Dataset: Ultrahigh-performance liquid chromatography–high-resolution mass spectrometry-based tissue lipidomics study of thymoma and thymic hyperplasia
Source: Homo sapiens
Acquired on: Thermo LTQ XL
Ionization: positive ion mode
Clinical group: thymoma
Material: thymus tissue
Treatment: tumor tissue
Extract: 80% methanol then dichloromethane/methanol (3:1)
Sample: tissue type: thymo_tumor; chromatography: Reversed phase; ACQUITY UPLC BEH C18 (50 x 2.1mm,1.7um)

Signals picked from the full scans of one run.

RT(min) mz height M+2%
7.42 730.573 1.4e4 -
7.42 910.628 1.3e4 -
7.43 705.556 2.2e4 -
7.45 854.572 1.2e5 12
7.45 780.552 1.1e5 -
7.45 758.654 2.2e4 -
7.46 632.522 2.6e4 -
7.46 748.585 1.3e4 -
7.49 705.625 2.8e4 -
7.49 798.617 2.1e4 -
7.49 792.606 1.8e4 -
7.49 625.496 1.2e4 -
7.51 705.641 1.1e4 -
7.52 811.578 2.6e4 -
7.52 767.579 2.3e4 -
7.52 808.613 1.9e4 -
7.52 808.557 1.9e4 107
7.52 904.659 1.6e4 -
7.52 864.637 1.1e4 -
7.54 904.632 5.8e4 -
7.54 904.562 4.7e4 -
7.54 811.565 2.0e4 -
7.54 706.626 1.3e4 -
7.55 887.560 5.6e4 23
7.55 808.621 1.8e4 -
7.55 909.541 1.7e4 -
7.55 226.150 1.3e4 -
7.57 524.502 1.3e5 -
7.58 824.612 6.0e4 18
7.58 100.734 5.9e4 -
7.58 705.618 2.0e4 -
7.58 861.639 1.5e4 -
7.60 930.602 8.8e4 -
7.60 932.618 4.6e4 -
7.60 627.532 3.5e4 -
7.61 196.822 3.3e4 -
7.61 904.643 2.6e4 -
7.61 910.546 1.4e4 -
7.61 627.496 1.2e4 -
7.64 904.555 4.2e4 -
7.64 784.735 2.9e4 -
7.66 784.639 1.1e5 -
7.66 785.540 8.6e4 -
7.66 784.435 3.1e4 -
7.66 198.710 2.4e4 -
7.66 904.537 2.1e4 -
7.66 845.620 1.5e4 -
7.67 784.691 5.6e4 19
7.67 784.486 4.6e4 25
7.67 273.493 2.4e4 -
7.67 784.840 1.9e4 -
7.67 786.512 1.4e4 -
7.67 784.250 1.2e4 -
7.67 785.306 1.2e4 -
7.69 784.537 9.4e4 -
7.69 196.826 3.4e4 -
7.69 794.819 2.1e4 -
7.69 784.902 1.9e4 -
7.69 784.882 1.7e4 -
7.69 784.833 1.6e4 -
7.69 784.283 1.5e4 -
7.69 784.940 1.4e4 -
7.69 785.857 1.4e4 -
7.69 784.243 1.4e4 -
7.70 785.549 1.2e5 8
7.70 785.642 4.6e4 -
7.70 844.617 2.3e4 -
7.70 196.274 2.2e4 -
7.70 720.573 2.1e4 -
7.70 720.586 1.8e4 -
7.70 785.437 1.7e4 -
7.70 784.872 1.6e4 -
7.70 720.520 1.6e4 -
7.70 786.655 1.5e4 -
7.70 785.759 1.5e4 -
7.70 784.271 1.4e4 -
7.70 784.233 1.3e4 -
7.70 174.354 1.3e4 -
7.70 784.258 1.2e4 -
7.72 784.865 1.8e4 -
7.72 198.702 1.6e4 -
7.72 784.293 1.5e4 -
7.72 731.604 1.4e4 -
7.72 965.895 1.3e4 -
7.72 785.819 1.2e4 -
7.72 784.966 1.2e4 -
7.73 806.563 5.9e4 -
7.73 196.148 5.1e4 -
7.73 784.321 2.3e4 -
7.73 784.376 2.2e4 -
7.73 784.332 2.0e4 -
7.73 618.176 1.5e4 -
7.73 784.975 1.4e4 -
7.73 787.144 1.4e4 -
7.73 822.536 1.3e4 -
7.73 174.242 1.2e4 -
7.73 784.116 1.1e4 -
7.75 785.651 5.3e4 -
7.75 787.610 4.3e4 -
7.75 785.518 4.2e4 -
7.75 785.498 2.7e4 -
7.75 196.399 2.3e4 -
7.75 784.339 2.0e4 -
7.75 785.723 1.9e4 -
7.75 429.289 1.6e4 -
7.75 784.933 1.5e4 -
7.75 784.957 1.4e4 -
7.75 784.211 1.4e4 -
7.75 786.702 1.2e4 -
7.75 785.198 1.1e4 -
7.76 784.671 6.8e4 16
7.76 784.682 5.9e4 19
7.76 784.414 2.9e4 -
7.76 784.308 2.0e4 -
7.76 785.752 1.8e4 -
7.76 774.544 1.7e4 -
7.76 198.702 1.5e4 -
7.76 819.568 1.4e4 -
7.76 784.146 1.3e4 -
7.78 762.527 1.2e5 -
7.78 784.472 5.3e4 -
7.78 784.708 4.4e4 -
7.78 784.460 3.3e4 -
7.78 796.601 3.2e4 -
7.78 904.620 2.6e4 -
7.78 784.857 2.2e4 -
7.78 810.477 1.7e4 -
7.78 784.888 1.5e4 -
7.79 810.562 8.2e4 26
7.79 785.539 3.4e4 -
7.79 786.620 3.0e4 -
7.79 784.767 2.9e4 -
7.79 784.799 1.9e4 -
7.79 746.536 1.3e4 -
7.81 810.630 1.1e5 -
7.81 811.579 8.1e4 -
7.81 810.668 4.2e4 -
7.81 196.817 3.7e4 -
7.81 198.711 2.3e4 -
7.81 575.468 1.4e4 -
7.81 775.548 1.2e4 -
7.81 811.710 1.1e4 -
7.82 810.571 8.1e4 26
7.82 784.657 5.8e4 -
7.82 810.541 2.8e4 -
7.82 810.508 2.8e4 -
7.82 810.688 2.4e4 -
7.82 778.536 1.7e4 -
7.82 810.464 1.6e4 -
7.82 811.505 1.3e4 -
7.82 202.903 1.2e4 -
7.84 810.551 3.9e4 -
7.84 810.516 2.7e4 82
7.84 810.416 1.7e4 -
7.84 810.434 1.1e4 -
7.85 196.819 3.8e4 -
7.85 815.547 2.8e4 -
7.87 202.652 2.4e4 -
7.87 811.655 2.0e4 -
7.88 784.537 2.9e4 -
7.88 832.578 2.6e4 -
7.88 601.487 1.8e4 -
7.90 810.659 4.1e4 24
7.90 811.536 1.5e4 -
7.90 614.175 1.4e4 -
7.90 810.753 1.2e4 -
7.91 785.556 2.7e4 -
7.93 810.644 5.5e4 -
7.93 784.628 4.2e4 -
7.93 588.544 1.7e4 -
7.93 796.555 1.5e4 -
7.93 742.510 1.2e4 -
7.94 627.495 1.4e4 -
7.94 716.553 1.2e4 -
7.94 801.616 1.2e4 -
7.96 198.708 2.1e4 -
7.96 743.603 1.9e4 -
7.97 796.626 2.6e4 -
7.97 816.569 1.3e4 -
7.99 800.613 3.1e4 -
7.99 784.621 1.7e4 -
8.00 392.286 1.3e4 -
8.02 768.617 7.3e4 -
8.02 768.635 3.6e4 -
8.02 562.528 2.8e4 -
8.02 836.570 1.6e4 -
8.02 807.633 1.4e4 -
8.02 768.451 1.3e4 -
8.02 601.482 1.2e4 -
8.03 768.553 6.7e4 -
8.03 768.645 3.5e4 -
8.03 836.581 1.5e4 -
8.03 785.611 1.1e4 -
8.05 768.522 3.2e4 -
8.05 768.654 3.1e4 -
8.05 768.473 1.7e4 -
8.05 769.520 1.6e4 -
8.06 776.557 3.0e4 -
8.06 794.835 1.8e4 -
8.08 794.631 1.0e5 -
